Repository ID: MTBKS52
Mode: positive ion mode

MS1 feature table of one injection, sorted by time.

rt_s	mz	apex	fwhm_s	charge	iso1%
4	107.950	7.1e0	5	-	-
4	156.973	1.2e1	5	-	-
7	114.973	1.4e1	3	-	-
9	117.940	1.9e1	7	-	-
9	112.962	1.8e1	3	-	-
9	118.947	9.3e0	4	-	-
10	142.965	1.7e1	13	-	-
10	130.021	6.1e0	2	-	-
11	100.934	7.1e0	6	-	-
12	159.973	7.1e0	5	-	-
13	139.026	7.1e0	4	-	-
13	101.049	7.1e0	11	-	-
13	107.955	7.1e0	3	-	-
14	143.963	2.2e1	10	-	-
15	135.947	1.6e1	14	-	-
15	114.973	1.2e1	8	-	-
15	195.914	9.1e0	10	-	-
15	126.964	8.1e0	4	-	-
15	163.942	5.1e0	5	-	-
16	159.965	1.1e1	3	-	-
16	145.934	3.0e1	3	-	-
16	195.908	6.1e0	5	-	-
17	258.873	9.1e0	5	-	-
17	140.968	5.1e0	5	-	-
18	102.095	6.1e0	5	-	-
18	140.963	4.7e0	6	-	-
19	139.024	9.1e0	8	-	-
19	149.036	6.1e0	4	-	-
20	112.964	1.1e1	3	-	-
21	107.961	1.0e1	3	-	-
21	297.082	6.1e0	5	-	-
23	159.973	5.1e0	3	-	-
24	130.972	3.9e1	8	-	-
24	102.101	9.1e0	7	-	-
24	275.872	4.3e0	6	-	-
25	130.968	3.6e1	6	-	-
26	263.858	6.1e0	4	-	-
26	163.950	7.1e0	4	-	-
29	118.945	1.5e1	8	-	-
29	159.976	6.1e0	3	-	-
30	143.963	2.2e1	8	-	-
30	193.921	7.1e0	4	-	-
30	111.034	1.0e1	4	-	-
30	146.937	8.2e0	12	-	-
30	107.949	5.1e0	4	-	-
32	117.939	1.9e1	13	-	-
32	139.959	7.5e0	5	-	-
33	111.031	8.3e0	7	-	-
33	126.955	4.1e0	5	-	-
33	159.968	7.1e0	4	-	-
33	131.971	7.1e0	4	-	-
34	112.964	9.1e0	4	-	-
34	223.066	5.1e0	3	-	-
34	135.947	1.1e1	11	-	-
34	111.975	6.1e0	5	-	-
35	118.943	1.2e1	4	-	-
36	114.970	7.1e0	6	-	-
37	130.973	3.9e1	6	-	-
37	156.966	8.9e0	6	-	-
38	258.888	5.1e0	5	-	-
39	130.969	3.6e1	4	-	-
40	118.949	1.5e1	5	-	-
41	146.160	2.2e1	3	-	-
42	300.890	5.1e1	3	-	-
42	558.783	2.6e1	4	-	-
42	298.928	2.4e1	3	-	-
42	446.802	2.3e1	3	-	-
42	613.822	2.1e1	4	-	-
43	296.931	4.5e1	3	-	-
43	100.031	4.3e1	4	-	-
43	116.988	2.4e1	3	-	-
43	156.014	1.6e1	3	-	-
43	218.979	1.1e1	3	-	-
43	105.007	3.3e1	4	-	-
43	105.967	1.1e1	4	-	-
43	147.052	5.1e0	4	-	-
44	133.000	3.1e1	4	-	-
44	149.954	3.0e1	3	-	-
46	1182.355	5.2e1	3	-	-
46	594.703	5.0e1	3	-	-
46	1016.466	4.6e1	2	-	-
47	1624.086	5.3e1	3	-	-
47	1327.274	4.1e1	2	-	-
47	1075.414	5.3e1	4	-	-
47	1460.174	4.9e1	2	-	-
47	913.494	4.8e1	2	-	-
47	1283.295	4.4e1	4	-	-
48	957.460	5.0e1	3	-	-
48	1494.166	4.4e1	3	-	-
48	921.480	3.7e1	3	-	-
51	120.070	3.8e1	2	-	-
51	114.974	9.1e0	4	-	-
52	285.002	3.6e1	2	-	-
52	252.964	3.0e1	4	-	-
52	130.969	1.1e1	4	-	-
52	314.980	8.1e0	3	-	-
53	203.052	3.8e1	4	-	-
53	159.054	5.0e1	3	-	-
56	161.091	5.3e1	3	-	-
56	462.152	2.9e1	2	-	-
56	360.132	2.8e1	3	-	-
57	109.033	3.7e1	2	-	-
57	1033.201	3.5e1	3	-	-
57	272.167	1.7e1	3	-	-
57	364.064	3.8e1	3	-	-
57	112.054	3.7e1	3	-	-
57	293.990	2.9e1	4	-	-
57	720.020	2.7e1	3	-	-
57	115.042	1.9e1	5	-	-
57	184.066	1.7e1	5	-	-
58	776.052	5.1e1	3	-	-
58	146.095	5.0e1	2	-	-
58	397.016	3.8e1	5	-	-
58	174.074	3.2e1	3	-	-
58	775.061	2.8e1	3	-	-
58	673.115	3.3e1	4	-	-
59	501.003	1.9e1	4	-	-
59	405.948	1.0e1	4	-	-
59	157.020	2.9e1	5	-	-
59	210.936	2.6e1	7	-	-
59	530.019	1.7e1	3	-	-
60	434.999	1.1e1	5	-	-
60	460.179	2.4e1	5	-	-
60	203.052	1.1e1	5	-	-
60	136.060	8.1e0	3	-	-
61	231.967	1.2e1	3	-	-
61	102.095	7.1e0	4	-	-
61	205.948	2.6e1	4	-	-
61	175.120	7.1e0	5	-	-
62	157.014	2.9e1	9	-	-
62	128.953	1.1e1	6	-	-
62	134.050	1.0e1	3	-	-
62	129.021	7.5e0	4	-	-
63	265.011	1.7e1	5	-	-
63	219.031	9.1e0	3	-	-
63	105.119	5.1e0	3	-	-
64	421.825	6.1e0	6	-	-
64	116.072	1.1e1	5	-	-
64	104.072	4.1e0	5	-	-
64	114.967	4.1e0	6	-	-
65	291.010	1.5e1	4	-	-
65	101.032	6.6e0	3	-	-
65	405.942	5.8e0	3	-	-
65	133.062	1.6e1	5	-	-
66	231.966	2.1e1	4	-	-
66	105.113	1.1e1	3	-	-
66	277.018	4.5e1	8	-	-
66	205.950	3.9e1	9	-	-
67	115.044	1.4e1	9	-	-
67	175.021	6.1e0	4	-	-
68	130.049	2.2e1	8	-	-
68	334.946	1.7e1	5	-	-
68	161.050	4.5e0	3	-	-
68	365.088	3.6e1	3	-	-
68	131.033	4.1e0	4	-	-
69	335.042	1.0e1	5	-	-
70	183.965	5.1e0	6	-	-
71	276.114	4.6e1	5	-	-
71	189.037	1.6e1	6	-	-
71	276.109	3.7e1	7	-	-
71	362.983	1.8e1	8	-	-
72	113.967	2.6e1	14	-	-
72	147.075	2.3e1	6	-	-
72	115.040	1.1e1	5	-	-
72	131.942	6.1e0	5	-	-
73	247.035	3.1e1	4	-	-
73	130.969	2.5e1	7	-	-
73	185.004	1.4e1	5	-	-
73	117.932	8.9e0	3	-	-
74	148.060	1.9e1	7	-	-
74	101.029	1.1e1	3	-	-
74	265.006	8.1e0	4	-	-
75	102.101	7.6e0	4	-	-
75	158.965	3.0e1	8	-	-
76	338.080	7.1e0	3	-	-
76	102.057	5.1e0	6	-	-
77	152.059	3.4e1	2	-	-
77	115.046	1.7e1	4	-	-
77	143.962	1.3e1	3	-	-
77	111.029	7.1e0	4	-	-
78	102.096	8.1e0	5	-	-
78	112.960	7.1e0	5	-	-
79	136.063	3.6e1	3	-	-
79	349.937	6.1e0	5	-	-
79	145.967	2.4e1	4	-	-
79	129.047	6.1e0	8	-	-
80	161.093	3.3e1	3	-	-
80	128.956	3.0e1	12	-	-
80	124.047	1.5e1	4	-	-
80	114.973	1.5e1	10	-	-
81	223.058	5.1e0	5	-	-
82	158.962	4.0e1	5	-	-
82	130.970	2.9e1	6	-	-
82	128.953	2.9e1	16	-	-
82	247.036	2.7e1	7	-	-
82	143.959	1.3e1	4	-	-
82	338.083	7.0e0	4	-	-
83	157.016	1.5e1	7	-	-
84	113.968	2.6e1	6	-	-
84	113.030	1.4e1	4	-	-
